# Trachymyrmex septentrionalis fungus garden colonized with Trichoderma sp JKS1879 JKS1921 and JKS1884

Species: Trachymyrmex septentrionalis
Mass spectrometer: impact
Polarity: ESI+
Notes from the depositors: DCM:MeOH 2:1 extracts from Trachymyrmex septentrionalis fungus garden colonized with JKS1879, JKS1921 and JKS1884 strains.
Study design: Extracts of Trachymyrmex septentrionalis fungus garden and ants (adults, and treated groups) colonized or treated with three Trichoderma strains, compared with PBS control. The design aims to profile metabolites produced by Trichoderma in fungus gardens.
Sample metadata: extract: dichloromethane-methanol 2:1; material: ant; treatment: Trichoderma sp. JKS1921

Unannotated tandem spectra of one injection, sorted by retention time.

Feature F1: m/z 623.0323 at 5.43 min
Product m/z;RA
289.942;8
331.954;13
351.958;9
393.969;27
413.975;17
415.972;15
455.987;21
457.983;7
475.993;27
477.989;40
540.006;100
541.008;14
558.016;36
623.032;91

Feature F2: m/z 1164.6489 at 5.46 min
Product m/z;RA
268.092;1
325.202;1
338.179;1
450.096;1
464.285;1
513.334;1
527.095;1
540.295;2
564.234;1
588.621;1
738.836;1
777.446;1
856.345;1
1164.647;100

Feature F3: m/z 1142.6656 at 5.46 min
Product m/z;RA
268.166;17
303.170;23
388.222;100
389.225;29
424.253;17
427.231;29
485.276;19
511.321;19
512.285;63
513.290;20
583.327;29
632.345;27
668.378;22
1055.596;16

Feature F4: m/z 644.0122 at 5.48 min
Product m/z;RA
245.139;4
268.977;4
283.018;21
286.990;100
287.988;9
305.003;17
361.268;5
461.206;11
641.268;24
642.277;8
644.003;6

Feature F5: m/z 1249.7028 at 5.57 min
Product m/z;RA
113.073;2
183.156;2
282.182;2
363.219;2
402.157;2
442.152;2
469.254;2
544.240;2
635.243;2
809.430;2
838.467;3
946.478;2
1042.547;2
1249.702;100

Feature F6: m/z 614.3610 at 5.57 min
Product m/z;RA
120.086;85
245.128;32
268.166;52
269.167;13
303.170;100
304.177;14
339.201;34
342.180;14
388.227;40
424.256;25
427.233;55
512.287;36
583.326;60
584.326;19

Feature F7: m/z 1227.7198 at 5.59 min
Product m/z;RA
388.225;100
389.227;22
424.251;24
485.286;20
512.290;56
513.285;21
583.333;20
632.339;25
633.348;15
668.375;23
753.436;17
899.508;23
1055.607;20
1056.618;15

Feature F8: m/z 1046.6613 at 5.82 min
Product m/z;RA
104.114;19
184.076;14
186.080;4
454.316;4
483.247;14
484.251;6
520.334;20
521.338;11
522.345;10
523.341;4
530.317;3
542.320;33
543.326;7
1046.663;100

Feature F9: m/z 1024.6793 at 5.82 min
Product m/z;RA
340.261;20
368.254;100
369.259;20
439.290;56
453.305;65
520.345;20
542.323;43
553.330;32
567.349;33
652.407;36
653.408;20
666.421;22
737.457;52
738.463;23

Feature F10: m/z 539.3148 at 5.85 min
Product m/z;RA
104.113;43
146.986;18
240.100;4
337.277;11
359.262;5
483.247;100
484.249;9

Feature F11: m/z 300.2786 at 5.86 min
Product m/z;RA
109.104;7
140.148;100
141.149;19
165.170;6
179.104;6
209.154;18
235.168;7
245.100;6
254.288;12
264.230;6
266.280;7
284.300;28
285.311;6
298.322;6

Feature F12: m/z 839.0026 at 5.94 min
Product m/z;RA
270.147;25
282.181;30
355.198;53
356.201;16
383.233;13
395.268;25
440.247;62
441.253;18
468.282;18
484.314;17
541.334;100
542.337;20
653.356;35
738.413;20

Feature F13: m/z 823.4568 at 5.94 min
Product m/z;RA
102.057;8
128.075;9
200.149;10
256.133;13
257.112;100
258.123;10
284.161;13
342.207;20
355.200;10
369.210;16
370.201;86
371.196;27
455.249;42
456.254;18

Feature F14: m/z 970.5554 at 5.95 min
Product m/z;RA
270.145;12
282.180;21
355.198;50
356.199;21
440.249;51
441.255;15
523.324;13
653.362;36
654.377;14
738.422;30
739.407;18
769.483;100
770.485;29
771.499;17

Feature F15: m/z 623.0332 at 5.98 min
Product m/z;RA
289.942;6
331.954;8
351.959;6
393.970;21
413.977;14
415.972;13
455.986;19
475.994;21
477.988;33
478.990;5
540.007;96
541.008;10
558.017;33
623.032;100

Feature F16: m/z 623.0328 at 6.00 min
Product m/z;RA
289.942;6
331.952;10
351.959;9
393.969;19
413.976;13
415.970;11
455.986;18
457.986;6
475.992;23
477.989;37
540.005;100
541.010;10
558.016;30
623.032;89

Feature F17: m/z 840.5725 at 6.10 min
Product m/z;RA
146.985;53
184.078;4
270.145;18
271.140;5
339.290;19
340.292;7
361.260;6
383.231;4
485.263;76
486.268;28
544.333;100
545.338;34
546.337;7

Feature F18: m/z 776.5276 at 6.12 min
Product m/z;RA
128.073;6
184.076;23
199.112;15
242.159;6
270.146;14
299.170;7
339.289;14
355.173;6
355.199;10
356.208;6
459.251;9
524.274;7
774.507;6
776.527;100

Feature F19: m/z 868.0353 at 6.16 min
Product m/z;RA
296.195;21
300.154;35
381.249;28
413.238;50
498.290;100
499.293;29
523.324;28
608.373;30
612.407;61
613.413;24
711.401;54
712.407;24
810.474;23
839.536;30

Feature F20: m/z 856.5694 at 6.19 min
Product m/z;RA
104.113;34
146.985;12
485.262;88
486.265;20
487.263;5
544.336;100
545.339;28
546.340;5

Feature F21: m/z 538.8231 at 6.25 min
Product m/z;RA
289.155;3
338.689;2
352.193;2
355.201;1
361.199;2
381.213;3
438.238;1
466.269;2
520.813;4
521.315;4
529.818;25
530.321;13
530.823;5
538.824;100

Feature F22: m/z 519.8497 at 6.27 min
Product m/z;RA
118.127;19
184.076;22
184.171;24
212.166;72
257.125;13
269.186;100
270.191;17
271.140;17
271.176;13
299.171;30
340.260;24
356.193;28
368.253;38
453.305;16

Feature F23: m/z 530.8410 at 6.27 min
Product m/z;RA
118.128;35
184.172;39
212.166;100
213.170;15
231.207;8
269.186;90
270.191;11
299.172;6
310.207;9
340.260;20
356.187;7
368.255;36
453.305;9
469.271;6

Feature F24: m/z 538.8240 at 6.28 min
Product m/z;RA
184.075;3
289.155;3
312.681;4
338.694;3
352.196;3
353.195;3
458.246;3
520.819;3
529.818;23
530.316;15
530.813;3
531.333;3
536.608;13
538.821;100

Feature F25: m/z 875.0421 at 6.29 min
Product m/z;RA
296.196;19
300.155;41
381.249;29
413.239;64
498.293;25
512.308;100
513.309;27
523.322;18
608.378;30
612.408;57
613.413;18
626.423;16
725.420;31
839.534;24

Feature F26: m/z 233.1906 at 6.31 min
Product m/z;RA
107.054;100
108.058;14
121.069;11
135.083;38
149.100;7
163.116;12

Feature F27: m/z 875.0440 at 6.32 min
Product m/z;RA
184.075;46
256.300;37
296.196;33
300.153;50
381.247;41
413.240;60
498.292;70
512.308;100
513.311;31
608.372;40
612.410;62
613.413;33
634.392;35
725.421;43

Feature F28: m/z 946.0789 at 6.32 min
Product m/z;RA
355.197;28
374.240;9
440.249;43
441.251;11
653.357;36
654.363;13
738.412;46
739.417;14
754.480;44
755.482;25
768.499;100
769.500;42
770.496;10
837.479;14

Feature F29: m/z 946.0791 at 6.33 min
Product m/z;RA
355.197;18
374.239;7
440.250;31
441.252;8
653.363;22
654.364;8
738.414;32
739.418;14
754.483;100
755.486;39
756.490;11
768.499;20
769.498;9
851.499;10

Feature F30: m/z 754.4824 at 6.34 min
Product m/z;RA
169.135;16
197.130;41
257.127;13
269.183;14
282.182;100
283.184;15
356.225;13
357.213;13
368.252;16
374.236;13
381.248;31
453.306;18
524.343;13
754.483;32
